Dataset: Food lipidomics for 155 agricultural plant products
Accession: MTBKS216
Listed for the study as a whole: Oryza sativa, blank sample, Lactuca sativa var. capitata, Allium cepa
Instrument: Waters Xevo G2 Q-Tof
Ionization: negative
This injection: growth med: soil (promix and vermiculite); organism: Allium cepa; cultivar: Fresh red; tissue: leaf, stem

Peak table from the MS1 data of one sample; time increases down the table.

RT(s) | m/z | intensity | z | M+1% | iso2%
431 | 1567.9410 | 3.8e2 | - | - | -
431 | 322.7102 | 3.6e2 | - | - | -
431 | 842.5928 | 4.2e2 | - | - | -
431 | 693.4576 | 4.0e2 | - | - | -
431 | 723.4742 | 3.7e2 | - | - | -
431 | 110.0435 | 2.1e2 | - | - | -
431 | 819.5950 | 4.5e2 | 1 | 60 | -
431 | 853.7222 | 3.9e2 | - | - | -
431 | 802.5518 | 2.3e2 | - | - | -
432 | 938.5472 | 4.5e2 | - | - | -
432 | 144.8749 | 2.8e2 | - | - | -
432 | 695.4585 | 8.2e2 | - | - | -
432 | 1470.9472 | 3.9e2 | 1 | 62 | -
432 | 1421.9379 | 2.0e2 | - | - | -
432 | 870.6347 | 5.8e2 | - | - | -
432 | 142.8831 | 3.2e2 | - | - | -
432 | 162.8400 | 2.3e2 | - | - | -
432 | 948.7814 | 3.7e2 | - | - | -
432 | 120.0582 | 2.0e2 | - | - | -
433 | 106.0422 | 3.9e2 | - | - | -
433 | 101.9358 | 6.2e2 | - | - | -
433 | 142.8781 | 2.1e2 | - | - | -
433 | 818.5977 | 8.2e2 | - | - | -
433 | 1469.9599 | 4.7e2 | - | - | -
433 | 187.9402 | 3.2e2 | - | - | -
433 | 820.5798 | 2.6e2 | - | - | -
434 | 199.8023 | 4.8e2 | - | - | -
434 | 480.4868 | 3.5e2 | - | - | -
434 | 672.4625 | 5.1e2 | - | - | -
434 | 723.4736 | 2.7e2 | - | - | -
434 | 1545.9221 | 2.5e2 | - | - | -
434 | 134.0355 | 2.4e2 | - | - | -
434 | 948.7745 | 4.3e2 | - | - | -
434 | 951.5175 | 3.8e2 | 1 | 51 | -
435 | 697.4800 | 4.8e2 | - | - | -
435 | 1443.9417 | 4.4e2 | - | - | -
435 | 162.8428 | 5.1e2 | - | - | -
435 | 159.9785 | 3.9e2 | - | - | -
435 | 1443.9205 | 2.8e2 | - | - | -
435 | 842.6062 | 2.6e2 | - | - | -
436 | 124.0524 | 5.3e2 | - | - | -
436 | 142.8800 | 5.2e2 | - | - | -
436 | 938.5461 | 5.0e2 | 1 | 57 | -
436 | 219.8471 | 4.2e2 | - | - | -
436 | 144.8819 | 4.2e2 | - | - | -
436 | 1089.8700 | 2.7e2 | 1 | 79 | -
436 | 802.5689 | 2.7e2 | - | - | -
436 | 693.4503 | 5.6e2 | - | - | -
436 | 1451.9910 | 3.1e2 | - | - | -
436 | 1424.9790 | 2.1e2 | - | - | -
437 | 320.7153 | 3.6e2 | - | - | -
437 | 673.4884 | 3.1e2 | - | - | -
437 | 942.7363 | 2.9e2 | - | - | -
437 | 941.7543 | 6.4e2 | - | - | -
437 | 697.4885 | 4.1e2 | - | - | -
437 | 948.7902 | 2.9e2 | - | - | -
437 | 533.5353 | 4.8e2 | - | - | -
437 | 870.6259 | 4.8e2 | - | - | -
437 | 871.6402 | 3.4e2 | - | - | -
437 | 187.9409 | 3.1e2 | - | - | -
437 | 691.4218 | 2.6e2 | - | - | -
437 | 148.0480 | 2.1e2 | - | - | -
437 | 1546.9125 | 2.1e2 | - | - | -
437 | 1088.8661 | 4.2e2 | - | - | -
437 | 480.4971 | 2.0e2 | - | - | -
438 | 533.5261 | 5.0e2 | - | - | -
438 | 1469.9438 | 5.2e2 | 1 | 38 | -
438 | 1423.9710 | 5.0e2 | - | - | -
438 | 142.8834 | 4.2e2 | - | - | -
438 | 322.7062 | 3.2e2 | - | - | -
438 | 670.4605 | 2.2e2 | - | - | -
438 | 802.5458 | 2.0e2 | - | - | -
438 | 320.7095 | 2.7e2 | - | - | -
438 | 605.5793 | 2.7e2 | - | - | -
439 | 101.9325 | 2.4e2 | - | - | -
439 | 951.5130 | 2.3e2 | - | - | -
439 | 694.4488 | 2.6e2 | - | - | -
439 | 1450.9889 | 6.2e2 | - | - | -
439 | 221.8441 | 3.6e2 | - | - | -
439 | 695.4719 | 6.7e2 | - | - | -
439 | 219.8440 | 4.5e2 | - | - | -
439 | 672.4742 | 4.0e2 | - | - | -
439 | 724.6843 | 3.4e2 | - | - | -
440 | 938.5339 | 4.4e2 | 1 | 67 | -
440 | 182.8349 | 2.3e2 | - | - | -
440 | 197.8086 | 8.5e2 | - | - | -
440 | 613.4810 | 8.0e2 | - | - | -
440 | 670.4533 | 2.8e2 | - | - | -
441 | 673.4745 | 2.7e2 | - | - | -
441 | 1450.9642 | 6.5e2 | - | - | -
441 | 136.0514 | 2.4e2 | - | - | -
442 | 1446.9644 | 7.0e2 | - | - | -
442 | 115.9203 | 1.9e2 | - | - | -
442 | 1446.9409 | 5.7e2 | - | - | -
442 | 614.4896 | 3.6e2 | - | - | -
442 | 481.4302 | 3.6e2 | - | - | -
442 | 696.4677 | 3.2e2 | - | - | -
442 | 226.8952 | 4.9e2 | - | - | -
442 | 482.4299 | 3.1e2 | - | - | -
443 | 221.8434 | 5.4e2 | - | - | -
443 | 952.5242 | 4.0e2 | - | - | -
443 | 1451.9697 | 3.8e2 | - | - | -
443 | 1469.9503 | 2.9e2 | - | - | -
443 | 127.0523 | 2.7e2 | - | - | -
443 | 724.6744 | 4.4e2 | - | - | -
443 | 693.4474 | 3.8e2 | - | - | -
443 | 101.9373 | 2.1e2 | - | - | -
443 | 871.6295 | 4.6e2 | - | - | -
443 | 723.4743 | 2.0e2 | - | - | -
444 | 947.7821 | 4.6e2 | - | - | -
444 | 672.4669 | 4.5e2 | - | - | -
444 | 123.0568 | 3.2e2 | - | - | -
444 | 1444.9384 | 2.9e2 | - | - | -
444 | 142.8808 | 2.6e2 | - | - | -
444 | 255.8226 | 2.3e2 | - | - | -
444 | 870.6328 | 3.8e2 | - | - | -
444 | 1470.9424 | 2.7e2 | - | - | -
444 | 1567.8896 | 2.0e2 | - | - | -
445 | 696.4784 | 4.8e2 | 1 | 62 | -
445 | 631.6070 | 7.5e2 | - | - | -
445 | 148.0533 | 5.6e2 | - | - | -
445 | 199.8050 | 5.3e2 | - | - | -
445 | 1337.9139 | 3.5e2 | - | - | -
445 | 106.0386 | 3.5e2 | - | - | -
445 | 101.9357 | 2.7e2 | - | - | -
446 | 671.5864 | 3.7e2 | - | - | -
446 | 947.7870 | 3.2e2 | - | - | -
446 | 632.6082 | 2.4e2 | - | - | -
446 | 1446.9291 | 3.2e2 | - | - | -
446 | 612.5525 | 3.0e2 | - | - | -
446 | 1336.9227 | 4.9e2 | - | - | -
446 | 221.8419 | 3.6e2 | - | - | -
446 | 174.9545 | 2.3e2 | - | - | -
447 | 938.5342 | 4.3e2 | - | - | -
447 | 693.4543 | 4.0e2 | - | - | -
447 | 1336.9045 | 3.9e2 | - | - | -
447 | 320.7179 | 2.6e2 | - | - | -
447 | 948.7893 | 2.4e2 | - | - | -
447 | 691.4303 | 2.0e2 | - | - | -
447 | 257.8220 | 2.9e2 | - | - | -
447 | 144.9234 | 2.1e2 | - | - | -
447 | 134.0361 | 2.0e2 | - | - | -
447 | 142.8812 | 4.2e2 | - | - | -
447 | 101.9384 | 3.1e2 | - | - | -
447 | 110.0423 | 2.9e2 | - | - | -
448 | 991.8009 | 3.0e2 | - | - | -
448 | 939.5498 | 2.8e2 | - | - | -
448 | 101.9317 | 2.2e2 | - | - | -
448 | 219.8437 | 7.1e2 | - | - | -
448 | 802.5635 | 2.8e2 | - | - | -
448 | 671.5884 | 2.9e2 | - | - | -
448 | 723.4839 | 2.1e2 | - | - | -
448 | 110.0385 | 2.7e2 | - | - | -
449 | 1451.9826 | 3.8e2 | - | - | -
449 | 697.4810 | 3.0e2 | - | - | -
449 | 910.7136 | 2.0e2 | - | - | -
449 | 199.8080 | 5.6e2 | - | - | -
449 | 1444.9794 | 5.1e2 | - | - | -
449 | 952.5063 | 2.4e2 | - | - | -
449 | 159.9753 | 3.7e2 | - | - | -
449 | 1443.9225 | 2.2e2 | - | - | -
449 | 627.5752 | 3.4e2 | 1 | 48 | -
449 | 1399.9597 | 2.7e2 | - | - | -
450 | 664.6341 | 3.6e2 | - | - | -
450 | 871.6216 | 2.7e2 | - | - | -
450 | 1446.9637 | 4.7e2 | - | - | -
450 | 125.0338 | 2.6e2 | - | - | -
450 | 1452.0304 | 3.6e2 | - | - | -
450 | 842.5961 | 3.2e2 | - | - | -
450 | 200.8608 | 3.0e2 | - | - | -
450 | 977.8365 | 2.1e2 | - | - | -
451 | 663.6356 | 3.8e2 | - | - | -
451 | 320.7092 | 2.6e2 | - | - | -
451 | 146.8802 | 2.0e2 | - | - | -
451 | 945.7590 | 4.8e2 | - | - | -
451 | 1449.9667 | 5.8e2 | - | - | -
451 | 693.4525 | 4.3e2 | - | - | -
452 | 870.6370 | 4.0e2 | - | - | -
452 | 802.5648 | 2.2e2 | - | - | -
452 | 933.7335 | 3.4e2 | - | - | -
452 | 201.9612 | 2.0e2 | - | - | -
452 | 133.0370 | 2.0e2 | - | - | -
453 | 976.8198 | 8.3e2 | - | - | -
453 | 1445.9496 | 4.6e2 | - | - | -
453 | 134.0413 | 2.2e2 | - | - | -
453 | 693.4422 | 6.8e2 | - | - | -
453 | 944.7622 | 6.4e2 | - | - | -
453 | 670.4492 | 5.6e2 | - | - | -
453 | 992.8124 | 3.1e2 | - | - | -
453 | 124.0545 | 2.8e2 | - | - | -
453 | 136.0505 | 2.3e2 | - | - | -
453 | 723.9781 | 6.7e2 | 2 | 99 | -
453 | 144.8815 | 5.5e2 | - | - | -
453 | 1423.9690 | 4.1e2 | - | - | -
453 | 177.9059 | 4.1e2 | - | - | -
453 | 977.8257 | 3.6e2 | - | - | -
453 | 722.4733 | 2.4e2 | - | - | -
454 | 199.8063 | 4.5e2 | - | - | -
454 | 137.0089 | 4.2e2 | - | - | -
454 | 793.4424 | 4.2e2 | - | - | -
454 | 842.5975 | 3.8e2 | - | - | -
454 | 698.4797 | 2.8e2 | - | - | -
454 | 990.8064 | 5.0e2 | - | - | -
454 | 940.5328 | 2.7e2 | - | - | -
454 | 746.5962 | 2.0e2 | - | - | -
454 | 672.4655 | 6.4e2 | - | - | -
454 | 322.7099 | 3.9e2 | - | - | -
454 | 1011.7985 | 3.1e2 | - | - | -
454 | 1424.9809 | 2.7e2 | - | - | -
454 | 1470.9387 | 2.2e2 | - | - | -
454 | 1021.8149 | 4.3e2 | - | - | -
454 | 691.4257 | 2.7e2 | - | - | -
454 | 1023.8353 | 2.2e2 | - | - | -
455 | 939.5410 | 3.0e2 | - | - | -
455 | 711.4763 | 2.3e2 | - | - | -
455 | 723.4805 | 7.9e2 | 1 | 59 | -
455 | 870.6209 | 5.1e2 | - | - | -
455 | 691.4548 | 2.9e2 | - | - | -
455 | 536.4383 | 7.9e2 | - | - | -
455 | 195.8116 | 5.4e2 | - | - | -
455 | 672.4740 | 5.8e2 | 1 | 52 | -
455 | 953.5132 | 2.3e2 | - | - | -
455 | 110.0387 | 2.0e2 | - | - | -
456 | 219.8466 | 5.8e2 | - | - | -
456 | 106.0423 | 3.7e2 | - | - | -
456 | 974.8114 | 7.2e2 | - | - | -
456 | 1022.8292 | 3.6e2 | - | - | -
456 | 324.7180 | 2.8e2 | - | - | -
456 | 318.7222 | 2.2e2 | - | - | -
456 | 1423.9548 | 4.0e2 | - | - | -
456 | 148.0530 | 2.5e2 | - | - | -
456 | 146.9668 | 2.1e2 | - | - | -
457 | 144.8848 | 5.0e2 | - | - | -
457 | 696.4705 | 5.1e2 | - | - | -
457 | 802.5538 | 3.0e2 | - | - | -
457 | 751.6953 | 2.6e2 | - | - | -
457 | 116.9301 | 2.4e2 | - | - | -
457 | 1446.9512 | 5.7e2 | - | - | -
457 | 1012.8028 | 3.8e2 | - | - | -
457 | 802.5737 | 2.2e2 | - | - | -
457 | 162.8386 | 3.0e2 | - | - | -
457 | 722.9791 | 2.5e2 | - | - | -
458 | 938.5308 | 7.7e2 | - | - | -
458 | 1450.9916 | 4.9e2 | - | - | -
458 | 952.5231 | 4.6e2 | - | - | -
458 | 1022.8146 | 3.9e2 | - | - | -
458 | 139.0054 | 3.0e2 | - | - | -
458 | 1446.9777 | 2.6e2 | - | - | -
458 | 224.9009 | 2.0e2 | - | - | -
458 | 144.8811 | 6.9e2 | - | - | -
458 | 871.6344 | 3.5e2 | - | - | -
458 | 670.4473 | 2.6e2 | - | - | -
458 | 1452.0170 | 2.2e2 | - | - | -
458 | 937.5333 | 7.6e2 | - | - | -
458 | 322.7164 | 4.5e2 | - | - | -
458 | 134.0364 | 2.1e2 | - | - | -
459 | 694.4541 | 4.6e2 | - | - | -
459 | 106.0425 | 2.6e2 | - | - | -
459 | 195.8156 | 6.7e2 | - | - | -
459 | 870.6280 | 5.0e2 | - | - | -
459 | 157.9309 | 4.0e2 | - | - | -
459 | 257.8221 | 3.5e2 | - | - | -
459 | 699.4953 | 3.4e2 | - | - | -
459 | 951.5152 | 3.4e2 | - | - | -
459 | 160.8455 | 2.5e2 | - | - | -
460 | 226.8967 | 2.1e2 | - | - | -
460 | 938.5278 | 2.7e2 | - | - | -
460 | 691.4314 | 2.7e2 | - | - | -
460 | 970.7562 | 2.1e2 | - | - | -
461 | 219.8454 | 5.5e2 | - | - | -
461 | 826.5597 | 2.0e2 | - | - | -
461 | 109.0415 | 7.5e2 | - | - | -
461 | 199.8074 | 4.1e2 | - | - | -
461 | 1021.8176 | 2.3e2 | - | - | -
461 | 696.4738 | 3.3e2 | - | - | -
462 | 110.0390 | 2.9e2 | - | - | -
462 | 142.8833 | 4.8e2 | - | - | -
462 | 871.6170 | 2.0e2 | - | - | -
462 | 693.4541 | 3.2e2 | - | - | -
462 | 1447.9703 | 5.4e2 | - | - | -
462 | 106.0386 | 3.4e2 | - | - | -
462 | 101.9337 | 2.7e2 | - | - | -
462 | 938.5512 | 2.7e2 | - | - | -
463 | 970.7847 | 4.9e2 | - | - | -
463 | 672.4743 | 4.8e2 | - | - | -
463 | 791.4058 | 3.5e2 | - | - | -
463 | 123.0574 | 3.9e2 | - | - | -
463 | 221.8479 | 4.2e2 | - | - | -
463 | 562.5760 | 4.2e2 | - | - | -
463 | 959.7611 | 2.8e2 | - | - | -
464 | 187.9390 | 3.0e2 | - | - | -
464 | 124.0504 | 2.4e2 | - | - | -
464 | 1448.9680 | 4.4e2 | - | - | -
464 | 320.7180 | 3.5e2 | - | - | -
464 | 255.8170 | 2.7e2 | - | - | -
465 | 1447.9345 | 5.2e2 | - | - | -
465 | 322.7126 | 3.1e2 | - | - | -
465 | 957.7761 | 3.0e2 | - | - | -
465 | 142.8793 | 2.9e2 | - | - | -
465 | 669.4508 | 8.0e2 | 1 | 38 | -
465 | 937.5274 | 5.4e2 | - | - | -
465 | 562.5680 | 8.0e2 | - | - | -
465 | 127.0514 | 2.8e2 | - | - | -
465 | 144.8788 | 3.7e2 | - | - | -
466 | 975.8083 | 6.5e2 | - | - | -
466 | 150.0635 | 3.8e2 | - | - | -
466 | 862.6835 | 6.2e2 | - | - | -
466 | 863.6847 | 6.0e2 | - | - | -
466 | 485.2818 | 2.6e2 | - | - | -
466 | 1443.9194 | 2.0e2 | - | - | -
466 | 617.5079 | 3.7e2 | - | - | -
466 | 199.8036 | 3.7e2 | - | - | -
466 | 1445.9458 | 2.4e2 | 1 | 100 | -
466 | 106.0375 | 2.0e2 | - | - | -
466 | 136.0521 | 2.0e2 | - | - | -
467 | 152.0483 | 2.8e2 | - | - | -
467 | 113.0002 | 2.5e2 | - | - | -
467 | 976.8283 | 6.9e2 | 1 | 35 | -
467 | 697.4815 | 3.6e2 | - | - | -
467 | 134.8936 | 2.3e2 | - | - | -
467 | 1060.7743 | 2.1e2 | - | - | -
467 | 937.5176 | 8.5e2 | - | - | -
467 | 231.9260 | 4.0e2 | - | - | -
467 | 952.5256 | 3.6e2 | - | - | -
468 | 199.8077 | 5.5e2 | - | - | -
468 | 1449.9661 | 3.7e2 | - | - | -
468 | 159.9765 | 2.5e2 | - | - | -
468 | 641.5245 | 2.6e2 | - | - | -
468 | 754.7149 | 2.6e2 | - | - | -
468 | 1451.9842 | 2.4e2 | - | - | -
468 | 101.9334 | 2.0e2 | - | - | -
468 | 975.8132 | 7.8e2 | - | - | -
469 | 670.4473 | 2.7e2 | - | - | -
469 | 939.5134 | 3.0e2 | - | - | -
470 | 753.7138 | 6.0e2 | - | - | -
470 | 255.8223 | 3.9e2 | - | - | -
470 | 691.4223 | 3.5e2 | - | - | -
471 | 752.7138 | 4.6e2 | - | - | -
471 | 870.5920 | 2.3e2 | - | - | -
472 | 669.4458 | 6.3e2 | - | - | -
472 | 697.6093 | 2.8e2 | - | - | -
473 | 124.0521 | 3.0e2 | - | - | -
473 | 938.5396 | 4.0e2 | - | - | -
473 | 1448.9754 | 4.0e2 | - | - | -
473 | 189.8613 | 3.9e2 | - | - | -
473 | 670.4585 | 3.0e2 | - | - | -
473 | 106.0397 | 2.0e2 | - | - | -
474 | 1447.9374 | 4.9e2 | - | - | -
474 | 142.8778 | 2.9e2 | - | - | -
474 | 144.8823 | 8.5e2 | - | - | -
474 | 137.0391 | 3.2e2 | - | - | -
474 | 162.8428 | 3.8e2 | - | - | -
474 | 870.6253 | 3.7e2 | - | - | -
474 | 159.9764 | 3.3e2 | - | - | -
474 | 670.4480 | 2.8e2 | - | - | -
475 | 693.4464 | 4.1e2 | - | - | -
475 | 430.6395 | 2.1e2 | - | - | -
475 | 201.7998 | 2.0e2 | - | - | -
475 | 696.4676 | 4.8e2 | - | - | -
475 | 1445.9601 | 2.1e2 | - | - | -
475 | 1448.9555 | 4.0e2 | - | - | -
475 | 691.4228 | 3.7e2 | - | - | -
476 | 199.8071 | 4.7e2 | - | - | -
476 | 320.7166 | 3.4e2 | - | - | -
476 | 697.4771 | 3.6e2 | - | - | -
477 | 972.7987 | 4.5e2 | - | - | -
477 | 802.5493 | 3.8e2 | - | - | -
477 | 160.8400 | 3.1e2 | - | - | -
477 | 146.8760 | 2.2e2 | - | - | -
478 | 951.5257 | 2.8e2 | - | - | -
478 | 991.7803 | 2.6e2 | - | - | -
478 | 669.4529 | 7.5e2 | - | - | -
478 | 1448.9728 | 3.5e2 | - | - | -
478 | 121.0412 | 3.0e2 | - | - | -
478 | 144.8816 | 3.7e2 | - | - | -
478 | 870.6156 | 3.3e2 | - | - | -
479 | 221.8431 | 4.8e2 | - | - | -
479 | 938.5421 | 3.9e2 | - | - | -
479 | 1447.9745 | 3.4e2 | - | - | -
479 | 673.4663 | 2.9e2 | - | - | -
479 | 107.0238 | 2.0e2 | - | - | -
480 | 159.9749 | 4.8e2 | - | - | -
480 | 938.5255 | 4.3e2 | - | - | -
480 | 127.0499 | 4.2e2 | - | - | -
480 | 937.5433 | 3.7e2 | - | - | -
480 | 672.4776 | 5.9e2 | - | - | -
480 | 693.4459 | 5.0e2 | - | - | -
480 | 322.7095 | 2.7e2 | - | - | -
480 | 144.9237 | 2.2e2 | - | - | -
480 | 136.0468 | 2.1e2 | - | - | -
481 | 669.4447 | 7.2e2 | - | - | -
481 | 793.4322 | 3.1e2 | - | - | -
482 | 672.4658 | 7.8e2 | - | - | -
482 | 871.6305 | 2.0e2 | - | - | -
482 | 696.4603 | 3.7e2 | - | - | -
482 | 195.8102 | 5.1e2 | - | - | -
482 | 199.8052 | 3.9e2 | - | - | -
482 | 162.8391 | 2.5e2 | - | - | -
482 | 485.2845 | 2.9e2 | - | - | -
483 | 937.5327 | 5.2e2 | - | - | -
